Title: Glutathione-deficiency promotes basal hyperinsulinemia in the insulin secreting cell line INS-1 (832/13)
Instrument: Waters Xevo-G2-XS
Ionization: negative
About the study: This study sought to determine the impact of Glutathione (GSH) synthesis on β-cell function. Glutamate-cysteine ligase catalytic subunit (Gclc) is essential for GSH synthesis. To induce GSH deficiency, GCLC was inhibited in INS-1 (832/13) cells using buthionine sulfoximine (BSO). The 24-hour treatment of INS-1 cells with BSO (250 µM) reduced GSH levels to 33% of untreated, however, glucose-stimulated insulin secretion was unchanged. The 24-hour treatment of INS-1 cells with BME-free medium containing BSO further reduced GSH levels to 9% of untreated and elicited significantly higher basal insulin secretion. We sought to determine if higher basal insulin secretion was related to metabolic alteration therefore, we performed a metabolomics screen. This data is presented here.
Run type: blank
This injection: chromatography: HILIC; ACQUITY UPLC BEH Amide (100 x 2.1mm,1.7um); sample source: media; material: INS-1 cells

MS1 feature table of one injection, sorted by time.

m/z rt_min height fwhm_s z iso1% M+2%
369.300 1.32 6.4e3 25 - - -
341.198 1.32 3.2e3 15 - - -
257.960 1.33 5.7e3 8 - - -
241.070 1.33 4.1e3 9 - - -
181.024 1.34 7.7e3 30 - - -
234.920 1.34 7.7e3 4 - - -
115.032 1.34 7.5e3 7 - - -
132.080 1.34 4.2e3 19 - - -
253.103 1.35 4.0e3 3 - - -
271.225 1.35 3.4e3 2 1 20 -
281.106 1.37 3.9e3 2 - - -
234.923 1.37 7.5e3 7 - - -
243.122 1.39 3.3e3 13 - - -
253.146 1.42 7.0e3 7 - - -
209.154 1.42 9.6e3 8 - - -
241.070 1.42 4.0e3 5 2 22 -
375.030 1.43 6.4e3 12 - - -
181.060 1.43 8.7e3 4 - - -
114.934 1.43 4.0e3 63 - - -
136.039 1.44 9.1e3 9 - - -
108.044 1.44 9.7e3 8 - - -
183.063 1.45 3.8e3 2 - - -
315.254 1.46 1.9e4 7 1 18 -
101.059 1.46 8.1e3 3 - - -
164.034 1.46 3.6e3 17 - - -
139.058 1.46 5.4e3 10 - - -
179.995 1.48 3.9e3 10 - - -
152.001 1.48 3.4e3 11 - - -
241.073 1.49 4.0e3 13 - - -
254.905 1.49 1.4e4 3 - - -
337.235 1.49 1.1e4 63 - - -
239.090 1.49 4.4e3 23 - - -
254.908 1.50 1.6e4 23 - - -
283.084 1.50 4.1e3 11 - - -
281.103 1.51 3.9e3 6 - - -
165.064 1.52 6.8e3 6 - - -
235.118 1.52 3.6e3 1 - - -
265.149 1.52 9.1e3 4 - - -
183.011 1.56 3.8e3 6 - - -
185.038 1.56 3.5e3 10 - - -
165.056 1.57 2.5e4 3 - - -
181.024 1.59 7.7e3 67 - - -
135.970 1.59 4.6e3 70 - - -
199.097 1.59 3.5e3 1 - - -
157.086 1.60 3.3e4 8 - - -
126.054 1.60 8.7e3 13 - - -
292.060 1.60 7.6e3 31 - - -
281.103 1.60 4.7e3 4 - - -
137.033 1.60 3.5e3 25 - - -
255.906 1.60 3.9e3 5 - - -
333.208 1.61 3.7e4 4 1 20 -
168.065 1.61 7.4e3 9 - - -
150.054 1.61 5.2e3 12 - - -
158.938 1.61 4.3e3 57 - - -
198.993 1.61 3.5e3 6 - - -
151.038 1.61 3.3e3 34 - - -
183.101 1.61 1.0e4 5 - - -
187.133 1.61 8.9e3 7 1 13 -
327.183 1.61 5.3e3 19 - - -
241.216 1.61 5.3e3 10 - - -
235.121 1.61 5.0e3 2 - - -
218.975 1.61 4.6e3 31 - - -
169.085 1.61 4.4e3 7 - - -
251.094 1.61 4.4e3 9 - - -
268.189 1.61 3.8e3 7 - - -
363.250 1.62 6.3e3 12 - - -
238.948 1.62 5.6e3 3 1 22 -
355.285 1.62 4.2e3 12 - - -
334.938 1.62 3.2e3 9 - - -
265.149 1.62 9.6e3 8 - - -
176.928 1.62 8.1e3 11 - - -
215.913 1.62 7.3e3 6 - - -
269.246 1.62 6.9e3 3 1 19 -
161.045 1.62 6.8e3 4 - - -
227.201 1.62 6.7e3 20 1 17 -
253.217 1.62 3.8e3 8 - - -
279.235 1.62 3.6e3 7 - - -
216.913 1.63 6.0e3 7 - - -
257.237 1.63 3.6e3 11 - - -
341.269 1.63 3.4e4 6 1 19 3
247.119 1.63 1.2e4 26 - - -
265.146 1.63 1.0e4 10 - - -
274.879 1.63 9.4e3 7 1 20 -
255.395 1.63 6.1e3 5 - - -
332.882 1.63 4.5e3 7 1 18 -
257.241 1.63 4.3e3 14 - - -
279.231 1.63 3.7e3 17 - - -
257.960 1.64 1.4e4 8 - - -
278.937 1.64 1.4e4 9 - - -
258.961 1.64 8.9e3 3 - - -
156.943 1.64 6.6e3 9 - - -
276.940 1.64 4.8e3 13 1 22 -
342.997 1.64 4.7e3 7 1 27 -
136.935 1.64 4.4e3 6 - - -
292.891 1.64 2.7e4 7 - - -
314.872 1.64 2.6e4 7 - - -
178.982 1.64 1.4e4 62 - - -
264.157 1.64 1.2e4 9 - - -
194.939 1.64 1.1e4 9 1 15 -
300.912 1.64 1.0e4 8 - - -
336.909 1.64 7.3e3 10 - - -
293.890 1.64 5.5e3 7 - - -
360.881 1.64 4.9e3 7 1 19 -
356.919 1.64 4.8e3 8 1 27 -
322.893 1.64 3.9e3 10 - - -
374.838 1.64 3.8e3 5 1 24 -
414.831 1.64 3.7e3 7 1 26 -
233.923 1.65 4.0e4 6 - - -
132.995 1.65 1.7e4 5 - - -
238.951 1.65 6.0e3 8 1 20 57
392.850 1.65 4.1e3 7 - - -
234.923 1.66 2.9e4 8 - - -
155.946 1.66 8.8e3 10 - - -
211.097 1.66 8.1e3 8 - - -
255.906 1.66 5.9e3 5 - - -
299.106 1.66 5.2e3 15 - - -
167.107 1.66 4.6e3 5 - - -
210.972 1.66 1.0e4 5 - - -
316.926 1.66 6.6e3 8 1 22 24
338.961 1.66 5.2e3 36 - - -
315.872 1.66 4.9e3 8 - - -
294.891 1.66 4.7e3 6 - - -
198.990 1.66 4.2e3 15 - - -
420.845 1.66 3.4e3 7 - - -
310.162 1.66 3.4e3 8 - - -
396.875 1.66 3.2e3 8 - - -
251.094 1.67 3.8e3 3 - - -
159.064 1.68 3.3e3 7 - - -
221.031 1.69 5.5e3 4 - - -
241.070 1.70 4.2e3 9 - - -
283.084 1.70 3.5e3 3 - - -
235.121 1.73 6.1e3 6 - - -
258.961 1.73 3.7e3 4 - - -
227.198 1.74 3.5e3 2 - - -
281.106 1.74 4.2e3 9 - - -
434.211 1.75 8.5e3 3 1 38 10
221.028 1.77 4.4e3 3 - - -
235.118 1.78 5.9e3 5 - - -
227.201 1.78 3.5e3 2 1 17 -
281.250 1.78 1.7e4 4 - - -
156.102 1.79 3.5e3 12 - - -
248.973 1.79 1.7e4 129 - - -
265.046 1.81 1.4e4 3 1 18 -
189.016 1.81 6.4e3 22 - - -
399.251 1.82 4.0e3 16 1 35 -
282.254 1.82 3.6e3 8 - - -
212.339 1.83 8.3e3 90 - - -
212.223 1.83 3.1e4 110 - - -
254.905 1.84 1.4e4 2 - - -
221.028 1.84 4.9e3 3 - - -
221.031 1.85 5.2e3 7 - - -
153.066 1.87 3.5e3 13 - - -
265.046 1.87 9.9e3 3 - - -
237.090 1.88 6.2e3 12 - - -
214.071 1.88 2.4e4 118 - - -
264.160 1.88 3.5e3 3 - - -
260.069 1.89 3.3e3 7 - - -
211.097 1.90 6.5e3 6 - - -
278.937 1.90 5.4e3 5 - - -
276.944 1.91 3.4e3 2 - - -
254.905 1.91 1.4e4 3 - - -
167.106 1.91 3.3e3 3 - - -
257.960 1.92 4.9e3 4 - - -
264.157 1.92 4.9e3 9 - - -
254.908 1.93 1.4e4 3 - - -
251.097 1.93 3.6e3 3 - - -
285.092 1.93 3.4e3 2 - - -
333.091 1.93 3.2e3 12 - - -
265.149 1.95 7.7e3 4 - - -
285.089 1.95 3.3e3 5 - - -
231.122 1.95 2.1e4 18 - - -
254.905 1.96 1.4e4 7 - - -
278.941 1.96 5.7e3 15 - - -
499.291 1.96 1.5e4 16 1 31 -
257.964 1.96 4.3e3 2 - - -
281.250 1.98 1.4e4 3 - - -
243.179 1.98 4.9e3 5 - - -
467.131 1.98 3.3e3 11 1 43 -
215.075 1.98 3.2e3 8 - - -
276.940 1.99 3.2e3 3 - - -
258.961 2.00 4.0e3 5 - - -
313.122 2.00 3.7e3 10 - - -
221.031 2.01 6.1e3 2 - - -
218.975 2.01 3.6e3 11 - - -
165.073 2.02 1.2e4 9 - - -
263.076 2.02 4.5e3 6 - - -
236.993 2.02 7.8e3 8 - - -
219.120 2.02 3.4e3 2 - - -
217.004 2.02 3.2e3 4 - - -
131.070 2.03 4.5e3 31 - - -
265.146 2.05 6.7e3 4 - - -
265.046 2.05 1.0e4 4 - - -
203.031 2.07 1.7e4 29 - - -
333.205 2.07 4.9e3 9 1 25 -
150.054 2.07 3.4e3 10 - - -
281.106 2.07 3.3e3 3 - - -
228.159 2.07 1.0e4 17 - - -
137.082 2.07 5.5e3 9 - - -
263.076 2.08 3.9e3 3 - - -
256.958 2.09 2.3e4 3 - - -
